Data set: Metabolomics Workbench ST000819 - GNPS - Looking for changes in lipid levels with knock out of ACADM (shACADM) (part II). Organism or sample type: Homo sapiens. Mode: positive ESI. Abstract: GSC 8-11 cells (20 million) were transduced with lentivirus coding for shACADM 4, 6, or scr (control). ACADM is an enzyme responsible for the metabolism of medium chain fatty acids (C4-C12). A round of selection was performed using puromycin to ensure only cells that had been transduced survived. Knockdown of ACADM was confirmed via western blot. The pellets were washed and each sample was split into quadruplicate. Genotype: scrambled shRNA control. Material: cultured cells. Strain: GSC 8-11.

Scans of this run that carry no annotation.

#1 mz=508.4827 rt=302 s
59.0640 99
88.1063 20
118.0882 14
118.1223 100
323.1064 34
421.3523 6
431.3715 6
445.3707 26
467.3459 34
467.3856 13
491.2768 28

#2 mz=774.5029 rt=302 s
146.9822 1
184.0714 2
569.4426 1
591.4313 13
715.4252 11
716.5081 1
774.5042 100

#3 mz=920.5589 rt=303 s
577.5162 100
625.5185 3
643.5175 3
860.4901 4
903.5330 66
920.5597 13

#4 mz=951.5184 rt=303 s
138.0512 2
184.0802 2
204.0870 4
349.0037 9
366.1394 12
512.1931 8
520.5101 4
538.5050 3
541.4338 2
658.2148 1
658.2427 8
658.2666 2
673.5255 2
674.4910 4
674.5155 4
682.5675 3
701.4810 5
724.4878 5
796.9543 3
844.5956 5
844.6342 3
862.6302 5
866.4606 3
866.5083 2
877.3252 1
889.4099 5
889.4584 2
891.4573 1
907.3809 3
915.4404 2
920.3942 2
920.4628 1
934.5355 2
943.0011 12
948.4650 2
951.5276 100

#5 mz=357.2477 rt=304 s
59.0628 21
74.1009 3
86.0615 2
88.1144 28
89.1140 2
118.9198 7
162.9479 27
180.9664 8
222.0204 12
228.1333 6
264.2639 26
296.9500 17
340.2846 7
340.3492 60
348.2433 17
357.2485 100

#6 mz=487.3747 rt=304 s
59.0680 2
69.0730 1
88.1148 1
97.0752 2
97.0866 1
149.0948 1
165.0888 2
171.1117 1
177.0857 1
191.0977 4
202.0968 1
203.1382 6
217.1229 2
231.1329 12
427.3566 26
452.4292 1
487.3730 100

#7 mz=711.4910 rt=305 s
59.0614 2
59.0697 1
184.0728 8
185.0718 2
519.4365 1
526.4856 1
570.4541 15
578.5094 1
596.4809 1
638.4498 2
639.4482 4
641.4079 3
694.4756 2
694.5048 3
697.5259 2
698.5402 2
702.4962 2
711.4888 100

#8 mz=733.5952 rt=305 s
184.0734 27
548.4788 3
592.4512 1
675.5402 100
698.5484 2
700.4706 3
701.5070 3
716.4752 2

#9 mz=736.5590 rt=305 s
184.0726 17
678.5035 100
736.5567 18

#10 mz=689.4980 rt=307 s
146.9810 2
184.0721 22
450.2973 2
495.4354 4
517.4174 8
641.4087 18
678.5024 100
679.5082 3
689.4957 19

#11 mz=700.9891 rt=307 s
146.9812 23
211.2020 4
413.2104 4
495.4407 35
496.4420 10
517.4184 63
518.4236 25
641.4135 100
642.4214 38
700.9861 56

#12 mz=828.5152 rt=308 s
184.0719 1
549.4841 3
550.4904 4
551.4885 12
577.5153 100
811.4828 20
828.5172 42

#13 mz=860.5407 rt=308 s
184.0706 2
313.2711 1
577.5151 100
583.5065 7
588.2472 1
599.5215 2
600.5057 7
641.4061 2
642.4012 1
675.5137 3
678.5062 3
679.5286 1
697.5008 1
700.4871 18
701.4961 5
702.4597 2
702.4871 2
702.5158 1
729.5384 3
756.4332 2
784.5770 2
784.6021 2
800.4448 3
802.5150 2
802.5585 4
802.5924 3
816.4326 2
816.4623 2
829.4621 2
842.5870 1
843.5123 49

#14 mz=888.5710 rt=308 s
325.2686 1
361.2700 1
366.1395 1
385.2716 48
387.2867 22
389.3015 71
517.4213 4
603.5370 2
605.5311 2
611.5013 32
628.5355 3
628.5642 1
641.4122 6
672.4960 2
678.5101 2
698.2365 2
699.5272 2
700.4836 100
701.4857 9
702.4956 8
716.4630 1
830.5564 9
830.6072 2
835.5159 2
853.5270 9
870.5231 1
871.4829 4
871.5424 40
888.5715 88

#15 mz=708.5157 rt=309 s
184.0710 8
185.0801 1
186.0774 1
254.2340 1
313.2724 21
393.2308 1
436.2888 1
456.3004 1
495.4492 1
517.4268 2
523.4687 30
525.4344 3
549.4863 7
567.4464 4
593.5020 7
593.5193 1
641.4161 2
649.3940 2
649.4507 1
650.4500 1
650.5113 18
657.3904 2
690.6870 1
691.4847 3
691.5066 1
691.5626 1
700.4694 4
700.4958 6
708.5085 100

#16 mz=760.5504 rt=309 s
184.0726 19
450.2974 1
495.4395 1
517.4242 2
575.4987 1
603.3713 2
619.4711 4
641.4121 6
700.4875 46
702.5046 100

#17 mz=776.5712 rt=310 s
184.0726 10
383.2417 1
450.2932 2
467.3707 1
495.4323 1
495.4517 1
504.3315 1
522.3545 2
548.2663 2
571.4711 1
591.4918 1
593.4523 5
657.3766 1
665.5400 1
678.4863 1
678.5046 1
681.5300 1
716.4551 4
717.4474 7
776.5676 100

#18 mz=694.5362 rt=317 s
184.0726 16
185.0738 2
186.0736 1
340.3562 1
553.4550 1
579.5340 17
597.2458 1
614.4870 1
694.5315 100

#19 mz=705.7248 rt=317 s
86.0974 2
124.9998 4
184.0722 83
185.0756 32
331.3357 5
340.3564 90
349.3457 12
366.3718 100
703.2606 5

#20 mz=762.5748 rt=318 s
184.0730 14
621.5419 1
704.5192 100
762.5716 26

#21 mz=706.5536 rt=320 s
124.9991 2
184.0730 100
185.0762 41
186.0778 17
340.3580 8
341.3615 8
366.3727 9
367.3768 9
704.2646 3

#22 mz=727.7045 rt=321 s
146.9817 15
184.0727 6
388.3555 20
521.4541 5
522.4604 19
543.4388 12
544.4399 78
667.4335 9
668.4349 100

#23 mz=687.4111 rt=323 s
138.0550 4
168.0673 3
184.0736 2
186.0737 1
204.0873 8
264.2649 10
265.2738 1
282.2776 1
358.0751 1
366.1407 8
371.0855 1
502.5048 5
504.5117 1
512.1948 7
512.2155 1
520.5027 14
538.5120 3
545.4384 2
545.4570 7
546.4573 100
572.4678 5
605.3889 5
614.3727 3
628.4426 2
669.4792 2
670.3925 3
670.4557 2
670.4774 3
678.3931 1
678.4066 3
682.5430 1
687.4147 21

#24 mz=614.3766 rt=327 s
126.0553 3
138.0540 29
168.0677 21
186.0737 10
204.0851 30
252.2683 7
264.2672 52
281.0522 10
283.0504 4
299.0783 1
327.2930 4
328.2883 3
355.0725 1
357.0739 6
366.1393 47
489.0478 3
490.4831 2
502.4902 22
520.5025 46
520.5182 7
524.3458 7
524.3665 5
533.3457 9
538.5189 21
563.3264 6
563.3458 2
579.3973 7
597.3842 26
605.3716 46
614.3832 100

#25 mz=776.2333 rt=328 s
146.9819 3
184.0734 5
223.0647 5
267.0013 5
281.0513 13
297.0840 6
341.0190 11
355.0680 30
371.1009 36
389.1082 3
415.0372 2
429.0857 17
445.1211 18
503.1118 14
519.1351 7
571.4706 5
593.4509 65
717.4452 63
718.5383 9
730.5379 6
741.1971 13
774.0370 2
776.2263 100

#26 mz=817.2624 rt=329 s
59.0639 2
184.0731 12
337.2750 7
338.2781 6
339.2875 37
340.2930 27
363.2882 32
364.2916 28
365.3024 5
366.3082 7
389.3035 1
390.3095 1
599.5024 2
600.5136 3
601.5103 12
628.5334 5
730.5330 100
764.5140 1
764.5372 2
782.5416 10
799.5540 1
800.5466 35

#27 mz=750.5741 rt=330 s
184.0732 16
567.4401 1
691.4295 1
692.5219 100
750.5677 37

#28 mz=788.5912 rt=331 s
184.0733 13
599.5012 1
730.5355 100
788.5885 21

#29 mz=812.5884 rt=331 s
184.0725 12
535.5073 2
626.5185 1
627.5255 3
671.5052 1
754.5378 100
812.5847 32

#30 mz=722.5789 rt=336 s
184.0722 32
537.4919 1
664.5262 100
704.5481 1

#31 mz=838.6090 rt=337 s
184.0730 10
561.5222 2
653.5419 3
780.5513 100
838.6020 26

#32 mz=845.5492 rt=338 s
184.0724 5
192.1378 3
281.2919 1
339.2918 2
340.2898 2
341.2926 1
365.2958 1
366.3021 1
390.3022 2
391.3178 2
579.5201 1
579.5352 1
585.5208 81
601.5065 1
606.5577 1
621.4894 3
626.5198 3
627.5215 7
628.5267 5
629.5056 2
629.5405 18
713.5951 2
730.5403 16
756.5566 2
757.5490 6
758.5578 21
758.6348 1
785.4953 2
786.4601 3
787.5883 3
787.6229 2
810.5558 2
828.5306 2
828.5714 10
845.5447 100

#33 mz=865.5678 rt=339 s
184.0733 3
649.5186 100
806.5733 2
807.5712 38
848.5442 20
865.5732 35

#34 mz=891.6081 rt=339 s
327.2883 3
328.2927 2
613.5187 19
614.5217 100
675.5341 4
833.5851 2
874.5508 23

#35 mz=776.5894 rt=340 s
184.0732 19
339.2903 3
340.2904 3
577.5102 1
718.5367 100
776.5797 68

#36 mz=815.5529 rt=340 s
184.0730 11
185.0759 2
599.5026 26
756.5502 9
757.5560 100
798.5297 5

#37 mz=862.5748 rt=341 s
184.0737 8
237.9909 1
264.2690 5
313.2695 1
339.2924 1
502.4921 5
520.5072 17
538.5146 1
558.2587 1
579.5355 2
580.2239 2
585.5190 77
601.5134 6
602.5209 34
606.2493 1
677.5486 100
682.5637 10
700.5760 2
730.5485 2
731.5450 8
775.5712 1
802.5440 4
804.5522 62
818.5502 2
844.6173 33
845.5547 30

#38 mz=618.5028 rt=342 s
88.1115 15
264.2619 3
531.3983 20
600.4712 14
618.5037 100

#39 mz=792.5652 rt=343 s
184.0729 13
311.2616 1
313.2747 3
337.2747 5
339.2892 62
341.3031 7
365.3062 2
575.5046 3
576.5091 17
602.5193 1
603.5329 4
703.5781 1
705.5724 4
734.5560 2
739.5024 1
739.5389 2
757.5341 6
775.5411 23
792.5554 100

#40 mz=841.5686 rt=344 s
339.2893 4
625.5175 100
783.5615 4
824.5411 19
841.5683 20
